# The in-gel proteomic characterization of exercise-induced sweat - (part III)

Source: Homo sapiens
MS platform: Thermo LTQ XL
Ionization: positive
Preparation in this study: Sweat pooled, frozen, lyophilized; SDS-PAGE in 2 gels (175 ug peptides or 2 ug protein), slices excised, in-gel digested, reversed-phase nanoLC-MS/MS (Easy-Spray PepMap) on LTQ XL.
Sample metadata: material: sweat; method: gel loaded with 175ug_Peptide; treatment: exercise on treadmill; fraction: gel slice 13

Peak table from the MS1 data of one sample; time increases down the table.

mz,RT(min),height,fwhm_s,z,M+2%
462.878,9.15,4.6e2,85,-,-
553.855,9.31,1.1e4,271,-,-
375.880,9.31,1.2e3,228,-,-
495.808,9.31,1.1e3,190,-,-
749.781,9.31,9.4e2,228,-,-
394.920,9.31,8.7e2,228,-,-
481.899,9.31,7.6e2,75,-,-
605.871,9.31,6.5e2,123,-,-
762.763,9.31,6.0e2,85,-,-
414.270,9.31,5.1e2,75,-,-
763.750,9.31,4.5e2,66,-,-
890.766,9.31,4.2e2,114,-,-
464.872,9.47,3.4e3,271,-,-
361.890,9.47,1.5e3,228,-,-
548.899,9.47,1.4e3,256,-,-
433.850,9.47,1.3e3,247,-,-
447.881,9.47,8.3e2,219,-,-
533.870,9.47,6.9e2,210,-,-
458.957,9.47,6.9e2,142,-,-
478.867,9.47,6.3e2,67,-,-
551.840,9.47,5.7e2,133,-,-
715.813,9.47,5.6e2,123,-,-
564.894,9.47,5.0e2,133,-,-
723.826,9.47,4.7e2,56,-,-
606.902,9.47,4.4e2,85,-,-
504.790,9.47,4.2e2,38,-,-
899.726,9.47,4.0e2,58,-,-
373.884,9.63,2.1e3,252,-,-
843.768,9.63,1.5e3,219,-,-
357.875,9.63,8.2e2,123,-,-
979.743,9.63,7.0e2,228,-,-
937.759,9.63,6.4e2,152,-,-
619.842,9.63,5.7e2,77,-,-
779.747,9.63,5.4e2,162,-,-
854.771,9.63,5.2e2,86,-,-
511.828,9.63,4.8e2,66,-,-
414.907,9.63,4.6e2,66,-,-
725.821,9.63,4.1e2,58,-,-
434.906,9.79,7.1e3,262,-,-
738.770,9.79,5.2e3,279,-,-
399.875,9.79,4.4e3,262,-,-
411.946,9.79,3.0e3,262,-,-
487.823,9.79,2.3e3,256,-,-
530.894,9.79,1.0e3,247,-,-
885.754,9.79,7.3e2,219,-,-
556.977,9.79,6.8e2,123,-,-
402.982,9.79,5.8e2,85,-,-
432.911,9.79,4.3e2,86,-,-
394.865,9.95,1.2e3,200,-,-
388.872,9.95,1.1e3,180,-,-
612.841,9.95,9.6e2,210,-,-
613.873,9.95,7.0e2,95,-,-
466.826,9.95,5.5e2,95,-,-
568.795,9.95,5.1e2,58,-,-
569.825,10.11,3.5e3,288,-,-
417.886,10.11,1.3e3,238,-,-
575.795,10.11,1.2e3,247,-,-
584.790,10.11,1.1e3,228,-,-
529.833,10.11,8.4e2,210,-,-
360.865,10.11,6.7e2,200,-,-
921.741,10.11,6.6e2,152,-,-
799.790,10.11,6.4e2,123,-,-
450.874,10.11,6.3e2,200,-,-
771.813,10.11,5.0e2,77,-,-
847.799,10.11,4.5e2,95,-,-
635.857,10.11,4.5e2,77,-,-
416.902,10.27,7.1e3,262,-,-
457.872,10.27,6.9e3,262,-,-
714.810,10.27,3.7e3,283,-,-
380.884,10.27,1.1e3,219,-,-
710.824,10.27,6.4e2,86,-,-
392.860,10.27,6.4e2,86,-,-
456.847,10.27,6.2e2,219,-,-
563.868,10.27,5.4e2,104,-,-
732.753,10.27,5.0e2,86,-,-
432.891,10.27,4.7e2,115,-,-
495.832,10.27,4.6e2,77,-,-
448.878,10.43,6.8e3,279,-,-
689.830,10.43,5.4e3,288,-,-
587.830,10.43,3.3e3,262,-,-
602.795,10.43,3.1e3,243,-,-
619.822,10.43,2.7e3,265,-,-
412.872,10.43,1.8e3,161,-,-
368.876,10.43,1.1e3,77,-,-
719.865,10.43,1.1e3,228,-,-
520.829,10.43,8.5e2,190,-,-
653.751,10.43,5.9e2,96,-,-
609.846,10.43,5.6e2,152,-,-
383.910,10.43,5.5e2,86,-,-
463.876,10.43,5.1e2,86,-,-
603.803,10.59,2.3e3,208,-,-
513.813,10.59,1.5e3,210,-,-
483.847,10.59,1.3e3,152,-,-
766.807,10.59,1.2e3,228,-,-
504.850,10.59,1.0e3,86,-,-
741.847,10.59,1.0e3,200,-,-
487.877,10.59,8.5e2,219,-,-
750.764,10.59,8.3e2,96,-,-
493.890,10.59,7.4e2,209,-,-
465.904,10.59,6.8e2,210,-,-
687.835,10.59,6.4e2,115,-,-
638.833,10.59,6.0e2,152,-,-
506.836,10.75,4.0e3,227,-,-
595.862,10.75,2.4e3,265,1,-
570.881,10.75,1.4e3,252,-,-
637.778,10.75,9.5e2,152,-,-
411.888,10.75,9.3e2,96,-,-
611.811,10.75,8.5e2,228,-,-
536.833,10.75,7.7e2,181,-,-
636.847,10.75,7.3e2,219,-,-
362.948,10.75,7.2e2,191,-,-
508.834,10.75,4.7e2,105,-,-
469.866,10.91,3.0e3,271,-,-
635.836,10.91,8.9e2,200,-,-
475.859,10.91,7.2e2,115,-,-
389.856,10.91,7.1e2,209,-,-
398.897,10.91,6.7e2,106,-,-
588.858,10.91,6.3e2,105,-,-
562.808,10.91,5.6e2,67,-,-
567.787,10.91,5.4e2,142,-,-
677.823,10.91,5.3e2,67,-,-
446.868,11.07,2.4e3,238,-,-
530.836,11.07,2.3e3,247,-,-
611.835,11.07,1.4e3,209,-,-
636.796,11.07,8.6e2,105,-,-
500.873,11.07,6.1e2,96,-,-
625.785,11.23,6.2e3,274,-,-
555.836,11.23,1.9e3,256,-,-
607.780,11.23,1.2e3,38,-,-
550.962,11.23,1.1e3,238,-,-
769.768,11.23,8.5e2,234,-,-
457.896,11.39,3.2e3,274,-,-
376.887,11.39,2.8e3,227,-,-
584.852,11.39,2.5e3,274,-,-
772.769,11.39,2.3e3,85,-,-
438.874,11.39,1.5e3,171,-,-
390.872,11.39,9.8e2,199,-,-
576.826,11.39,9.3e2,134,-,-
535.850,11.54,1.2e4,274,-,-
587.854,11.54,9.2e3,163,-,-
723.806,11.54,5.4e3,312,-,-
665.808,11.54,3.9e3,283,-,-
825.805,11.54,3.8e3,91,-,-
730.806,11.54,2.8e3,104,-,-
421.858,11.54,2.6e3,271,-,-
683.818,11.54,1.7e3,38,-,-
700.839,11.54,1.5e3,114,-,-
642.811,11.54,1.3e3,114,-,-
439.867,11.70,8.4e3,315,-,-
859.781,11.70,6.6e3,134,-,-
517.845,11.70,3.9e3,74,-,-
436.891,11.70,3.5e3,140,-,-
671.825,11.70,3.5e3,265,-,-
468.849,11.70,3.1e3,65,-,-
430.873,11.70,2.2e3,218,-,-
547.843,11.70,2.0e3,256,-,-
1033.709,11.70,1.7e3,37,-,-
570.827,11.85,6.6e3,169,-,-
462.894,11.85,4.0e3,45,-,-
452.854,11.85,3.5e3,64,-,-
891.716,11.85,2.9e3,46,-,-
600.847,11.85,2.8e3,93,-,-
995.755,11.85,2.6e3,46,-,-
696.805,11.85,2.2e3,56,-,-
558.876,11.85,2.0e3,46,-,-
726.816,11.85,1.9e3,46,-,-
441.924,12.00,8.7e3,106,-,-
408.919,12.00,6.5e3,80,-,-
801.783,12.00,5.6e3,74,-,-
823.764,12.00,5.5e3,97,-,-
615.829,12.00,5.5e3,46,-,-
555.916,12.00,5.2e3,101,-,-
705.801,12.00,3.5e3,55,-,-
595.882,12.00,3.0e3,45,-,-
611.855,12.00,2.6e3,198,-,-
751.803,12.00,2.4e3,45,-,-
373.900,12.15,1.3e4,88,-,-
674.852,12.15,1.2e4,93,-,-
598.869,12.15,1.1e4,91,-,-
586.875,12.15,9.0e3,45,-,-
454.901,12.15,8.5e3,204,-,-
442.908,12.15,7.8e3,126,-,-
600.864,12.15,7.0e3,104,-,-
722.851,12.15,6.8e3,94,-,-
360.915,12.15,6.7e3,54,-,-
763.798,12.15,5.9e3,68,-,-
972.735,12.15,5.0e3,50,-,-
421.003,12.15,4.8e3,63,-,-
581.920,12.15,4.2e3,36,-,-
787.841,12.15,3.4e3,63,-,-
850.784,12.15,3.1e3,83,-,-
838.839,12.30,1.3e4,115,-,-
734.844,12.30,1.2e4,81,-,-
515.891,12.30,8.7e3,121,-,-
410.913,12.30,6.3e3,59,-,-
897.735,12.30,5.5e3,82,-,-
716.839,12.30,5.5e3,36,-,-
468.911,12.30,4.8e3,74,-,-
525.847,12.30,4.2e3,86,-,-
766.759,12.30,4.0e3,36,-,-
